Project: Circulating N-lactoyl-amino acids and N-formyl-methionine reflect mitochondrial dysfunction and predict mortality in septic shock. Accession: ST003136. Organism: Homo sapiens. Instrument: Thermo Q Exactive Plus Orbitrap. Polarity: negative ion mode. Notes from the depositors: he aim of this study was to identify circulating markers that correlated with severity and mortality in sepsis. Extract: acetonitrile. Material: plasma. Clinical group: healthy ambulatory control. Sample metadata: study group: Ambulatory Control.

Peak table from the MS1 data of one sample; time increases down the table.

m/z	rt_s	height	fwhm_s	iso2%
167.837	193	9.1e4	12	-
224.819	193	9.0e4	11	-
204.030	193	8.6e4	8	-
226.816	193	8.1e4	12	-
182.032	193	7.9e4	13	-
186.077	193	7.8e4	12	-
385.010	193	7.4e4	7	-
252.979	193	6.9e4	9	-
330.754	193	6.3e4	11	-
281.061	193	6.3e4	6	-
192.088	193	6.1e4	12	-
300.749	193	6.1e4	8	-
171.832	193	6.0e4	13	-
293.055	193	5.8e4	12	-
273.057	193	5.7e4	13	-
199.007	193	5.6e4	14	-
153.031	193	5.5e4	14	-
112.896	193	5.5e4	15	-
221.053	193	4.7e4	11	-
283.192	193	4.6e4	11	-
400.102	193	4.5e4	9	-
388.713	193	3.4e4	6	-
102.010	193	3.4e4	67	-
96.970	195	7.2e5	12	-
268.801	195	5.4e5	11	-
85.030	195	3.7e5	13	-
210.842	195	3.3e5	12	-
179.048	195	3.3e5	9	-
208.845	195	2.8e5	12	-
257.078	195	1.9e5	9	-
383.013	195	1.9e5	8	-
286.772	195	1.7e5	9	-
132.900	195	1.4e5	15	-
221.030	195	1.3e5	11	-
261.088	195	1.2e5	9	-
271.041	195	1.2e5	12	-
342.734	195	1.1e5	11	-
145.014	195	1.1e5	15	-
77.040	195	1.0e5	11	-
433.236	195	1.0e5	12	-
279.092	195	9.8e4	8	-
324.762	195	9.8e4	9	-
169.834	195	9.7e4	13	-
245.026	195	9.4e4	8	-
386.716	195	8.8e4	7	-
267.135	195	8.8e4	14	-
119.050	195	8.5e4	12	-
214.837	195	7.3e4	9	-
246.044	195	7.3e4	9	-
480.224	195	7.0e4	8	-
181.057	195	6.9e4	14	-
443.257	195	6.7e4	9	-
444.674	195	6.5e4	11	-
302.065	195	6.3e4	8	-
239.040	195	6.2e4	5	-
82.030	195	6.1e4	11	-
288.770	195	6.1e4	11	-
222.077	195	6.0e4	13	-
135.971	195	6.0e4	42	-
340.737	195	5.6e4	9	-
110.036	195	5.3e4	17	-
243.028	195	4.8e4	11	-
199.011	195	4.5e4	11	-
466.253	195	4.4e4	13	-
476.181	195	4.3e4	7	-
277.096	195	4.2e4	13	-
567.318	195	3.3e4	11	-
266.804	196	3.8e5	11	-
217.027	196	3.5e5	9	-
110.899	196	3.4e5	15	-
270.798	196	3.3e5	12	-
219.037	196	2.3e5	11	-
326.759	196	1.9e5	11	-
343.995	196	1.9e5	14	-
526.248	196	1.9e5	11	-
328.757	196	1.8e5	9	-
258.992	196	1.7e5	14	-
71.014	196	1.7e5	63	-
371.105	196	1.5e5	13	-
159.030	196	1.4e5	17	-
245.012	196	1.3e5	13	-
257.043	196	1.3e5	11	-
272.796	196	1.2e5	11	-
398.104	196	1.1e5	13	-
137.892	196	1.0e5	14	-
267.109	196	1.0e5	11	-
245.139	196	1.0e5	13	-
300.068	196	1.0e5	12	-
132.045	196	9.5e4	9	-
329.152	196	9.0e4	12	-
291.084	196	8.8e4	12	-
301.051	196	8.3e4	12	-
384.718	196	7.9e4	11	-
342.078	196	7.9e4	11	-
208.062	196	7.8e4	13	-
173.057	196	7.7e4	13	-
202.961	196	7.3e4	9	-
291.075	196	6.9e4	9	-
166.835	196	6.8e4	13	-
182.046	196	6.8e4	12	-
267.993	196	6.3e4	11	-
262.060	196	6.1e4	12	-
123.902	196	5.7e4	22	-
402.689	196	5.6e4	11	-
151.022	196	5.5e4	6	-
257.176	196	5.4e4	8	-
241.031	196	5.2e4	7	-
199.002	196	5.1e4	13	-
182.082	196	4.7e4	12	-
259.040	196	4.6e4	11	-
273.007	196	4.6e4	6	-
167.108	196	4.6e4	14	-
204.067	196	4.5e4	8	-
217.012	196	4.4e4	13	-
173.039	196	4.1e4	14	-
142.015	196	3.9e4	17	-
462.645	196	3.7e4	8	-
121.030	197	7.6e5	17	-
193.062	197	5.0e5	11	-
188.093	197	5.0e5	13	-
488.193	197	3.9e5	13	-
190.054	197	3.8e5	12	-
177.971	197	3.2e5	7	-
265.061	197	2.9e5	12	-
255.135	197	2.9e5	13	-
161.009	197	2.7e5	15	-
113.049	197	2.4e5	11	-
261.008	197	2.4e5	13	-
158.939	197	1.9e5	13	-
293.176	197	1.9e5	14	-
93.010	197	1.8e5	132	-
162.843	197	1.7e5	14	-
275.037	197	1.5e5	12	-
149.025	197	1.1e5	8	-
351.218	197	1.1e5	7	-
132.868	197	1.1e5	42	-
278.975	197	1.0e5	14	-
200.987	197	1.0e5	13	-
476.156	197	9.0e4	11	-
186.041	197	8.9e4	11	-
243.135	197	8.7e4	11	-
211.061	197	8.5e4	9	-
292.071	197	8.3e4	6	-
313.120	197	7.6e4	12	-
224.003	197	7.3e4	9	-
185.045	197	7.0e4	12	-
277.033	197	5.6e4	12	-
93.035	197	5.4e4	13	-
400.692	197	5.3e4	12	-
132.020	197	5.3e4	7	-
269.176	197	5.3e4	15	-
281.176	197	5.2e4	9	-
175.098	197	4.9e4	7	-
184.005	197	4.8e4	7	-
162.023	197	4.8e4	12	-
221.970	197	4.8e4	12	-
442.677	197	4.8e4	9	-
497.275	197	3.9e4	9	-
315.042	198	4.1e5	15	-
245.061	198	4.1e5	7	-
220.971	198	3.3e5	14	-
164.840	198	1.4e5	14	-
222.968	198	1.4e5	13	-
195.103	198	1.3e5	12	-
220.062	198	1.1e5	11	-
197.046	198	1.0e5	14	-
180.067	198	1.0e5	8	-
231.028	198	9.7e4	12	-
219.024	198	8.5e4	12	-
172.098	198	7.2e4	14	-
90.010	198	6.8e4	86	-
175.001	198	6.2e4	13	-
495.296	198	5.9e4	13	-
165.042	198	5.1e4	6	-
242.997	198	4.2e4	12	-
509.275	198	4.1e4	23	-
92.898	198	3.4e4	17	-
208.935	199	6.3e5	14	-
164.058	199	6.3e5	8	-
210.932	199	2.6e5	14	-
276.978	199	2.4e5	12	-
528.264	199	2.2e5	11	-
135.045	199	2.1e5	12	-
163.040	199	1.8e5	13	-
200.034	199	1.5e5	7	-
329.923	199	1.3e5	12	-
166.984	199	1.2e5	17	-
250.982	199	7.0e4	13	-
209.934	199	6.5e4	13	-
202.032	199	6.2e4	6	-
311.912	199	5.9e4	12	-
249.088	199	5.6e4	12	-
277.978	199	4.5e4	7	-
330.919	200	6.1e5	13	45
252.942	200	5.4e5	27	-
312.909	200	3.1e5	12	38
277.090	200	1.1e5	10	-
310.116	202	8.0e4	10	-
257.925	202	6.6e4	32	-
222.991	202	5.0e4	24	-
367.055	202	4.4e4	9	-
258.921	203	2.8e5	27	-
346.092	203	9.2e4	10	-
259.921	203	5.3e4	22	-
135.012	203	4.2e4	16	-
286.912	203	3.5e4	19	-
260.918	203	2.9e4	21	-
172.958	204	6.2e4	32	-
245.078	205	2.3e5	10	-
276.932	205	1.3e5	24	-
187.019	205	6.8e4	18	-
162.042	205	4.8e4	11	-
197.032	207	2.7e5	8	-
185.022	207	1.8e5	14	-
193.013	207	1.2e5	10	-
158.119	207	1.2e5	10	-
253.019	207	6.2e4	14	-
385.028	207	4.2e4	7	-
305.099	207	3.1e4	6	-
114.031	208	1.8e5	10	-
97.005	208	1.1e5	10	-
195.011	208	4.1e4	8	-
305.055	209	7.3e5	9	32
137.036	209	1.3e5	13	-
293.055	210	1.0e5	9	-
257.078	210	9.4e4	9	-
217.062	210	8.2e4	20	-
295.052	210	3.8e4	6	-
619.289	213	4.9e5	6	-
597.305	213	1.1e5	6	-
217.012	213	8.0e4	10	-
200.951	213	7.8e4	27	-
621.305	213	7.0e4	6	-
599.321	213	6.4e4	6	-
336.160	213	4.9e4	9	-
197.808	214	6.0e5	8	-
195.811	214	4.4e5	8	-
199.805	214	2.8e5	8	-
164.836	214	2.5e5	6	-
595.289	214	2.4e5	6	-
215.015	214	2.0e5	9	-
77.016	214	1.8e5	10	-
232.925	214	5.2e4	22	-
201.802	214	5.2e4	11	-
158.847	214	4.9e4	18	-
156.103	214	4.4e4	8	-
332.077	214	4.1e4	10	-
526.248	215	2.0e5	10	-
836.008	215	4.6e4	10	-
946.008	215	3.3e4	15	-
445.208	215	3.1e4	5	-
183.052	217	6.2e5	10	-
262.621	217	5.7e5	9	-
70.946	217	4.6e5	22	-
180.053	217	1.2e5	8	-
204.030	217	4.7e4	5	-
195.114	217	4.6e4	8	-
199.954	218	1.3e5	27	-
243.135	218	1.1e5	6	-
99.926	218	9.6e4	26	-
156.067	218	6.2e4	29	-
467.265	218	6.1e4	6	-
293.066	218	4.1e4	7	-
328.484	218	3.8e4	15	-
498.325	218	3.1e4	16	-
124.991	219	6.0e5	9	-
139.985	219	3.5e5	10	-
197.958	219	2.5e5	32	-
252.088	219	2.3e5	7	-
167.035	219	7.9e4	10	-
280.993	219	7.2e4	6	-
282.991	219	6.0e4	7	-
138.988	219	5.9e4	19	-
350.088	219	5.8e4	6	-
466.209	219	5.8e4	7	-
302.928	219	5.4e4	29	-
318.968	219	3.9e4	6	-
164.984	219	3.6e4	9	-
316.970	219	3.3e4	5	-
476.182	219	3.2e4	6	-
100.946	219	3.0e4	10	-
611.380	220	9.5e4	7	-
242.961	220	8.1e4	22	-
235.042	220	6.6e4	12	-
106.923	220	6.6e4	24	-
134.865	220	5.5e4	38	-
154.062	220	5.3e4	25	-
258.976	220	4.1e4	18	-
329.483	220	3.9e4	19	-
299.080	222	7.2e5	6	32
72.943	222	6.4e5	27	-
70.946	222	5.8e5	7	-
241.120	222	5.3e5	10	-
140.976	222	3.8e5	27	107
87.973	222	3.4e5	26	-
264.101	222	2.7e5	5	-
89.970	222	2.1e5	27	-
127.051	222	2.0e5	7	-
195.976	222	1.9e5	22	-
288.779	222	1.8e5	17	-
281.249	222	1.4e5	22	-
302.115	222	1.3e5	6	-
125.946	222	1.1e5	21	-
123.949	222	9.0e4	30	-
322.126	222	7.7e4	6	-
108.920	222	7.2e4	20	-
838.005	222	7.2e4	12	-
245.094	222	6.0e4	5	-
837.340	222	4.6e4	11	-
838.671	222	4.4e4	5	-
840.003	222	4.3e4	6	-
196.843	222	4.2e4	14	-
134.013	222	3.9e4	5	-
253.218	222	3.7e4	13	-
248.980	222	3.1e4	11	-
261.008	223	5.6e5	7	-
116.035	223	5.4e5	14	-
112.999	223	5.1e5	12	-
128.035	223	4.5e5	12	-
166.018	223	4.5e5	7	-
145.051	223	4.0e5	10	-
201.113	223	3.3e5	6	-
150.056	223	3.2e5	5	-
105.019	223	2.9e5	11	-
258.992	223	2.8e5	7	-
119.045	223	2.5e5	12	-
196.029	223	2.5e5	6	-
159.066	223	2.3e5	11	-
173.082	223	1.9e5	11	-
187.098	223	1.7e5	14	-
108.030	223	1.6e5	11	-
230.023	223	1.6e5	11	-
112.015	223	1.4e5	25	-
307.047	223	1.3e5	5	-
279.233	223	1.2e5	21	-
123.048	223	1.1e5	14	-
452.193	223	1.1e5	7	-
198.065	223	1.0e5	11	-
385.187	223	9.2e4	5	-
140.047	223	8.9e4	14	-
197.973	223	8.6e4	30	-
121.033	223	7.6e4	7	-
237.090	223	7.1e4	5	-
242.997	223	6.8e4	5	-
257.176	223	6.0e4	9	-
156.030	223	5.8e4	12	-
126.056	223	5.8e4	20	-
197.058	223	5.2e4	12	-
303.233	223	4.6e4	10	-
179.035	223	4.1e4	5	-
694.667	223	3.7e4	11	-
151.007	224	7.6e5	5	-
129.056	224	6.4e5	27	-
214.077	224	6.3e5	5	-
131.035	224	5.7e5	12	-
220.115	224	5.3e5	5	-
142.051	224	5.3e5	12	-
88.004	224	4.9e5	14	-
245.013	224	4.1e5	6	-
129.036	224	3.8e5	9	-
144.067	224	3.4e5	7	-
132.055	224	3.3e5	4	-
224.057	224	3.2e5	5	-
158.082	224	3.1e5	7	-
94.981	224	3.0e5	6	-
295.051	224	2.7e5	6	-
183.139	224	2.6e5	5	-
79.957	224	2.6e5	6	-
481.244	224	2.5e5	9	-
273.008	224	2.3e5	6	-
127.015	224	2.3e5	24	-
222.077	224	2.1e5	5	-
233.045	224	2.0e5	12	-
143.035	224	2.0e5	9	-
130.051	224	2.0e5	14	-
126.031	224	2.0e5	17	-
145.014	224	1.9e5	7	-
72.993	224	1.9e5	20	-
186.114	224	1.6e5	5	-
123.056	224	1.5e5	5	-
106.023	224	1.3e5	4	-
255.160	224	1.2e5	17	-
253.043	224	1.2e5	5	-
357.083	224	1.2e5	6	-
99.045	224	1.1e5	6	-
172.062	224	9.5e4	5	-
144.992	224	8.6e4	11	-
323.134	224	7.9e4	9	-
177.023	224	7.9e4	10	-
157.051	224	7.8e4	15	-
171.066	224	7.4e4	20	-
269.176	224	6.0e4	7	-
185.082	224	5.7e4	22	-
199.072	224	5.5e4	10	-
139.016	224	5.5e4	7	-
157.062	224	5.3e4	21	-
232.019	224	4.4e4	7	-
112.004	224	4.3e4	9	-
90.011	224	3.7e4	6	-
136.863	224	3.3e4	25	-
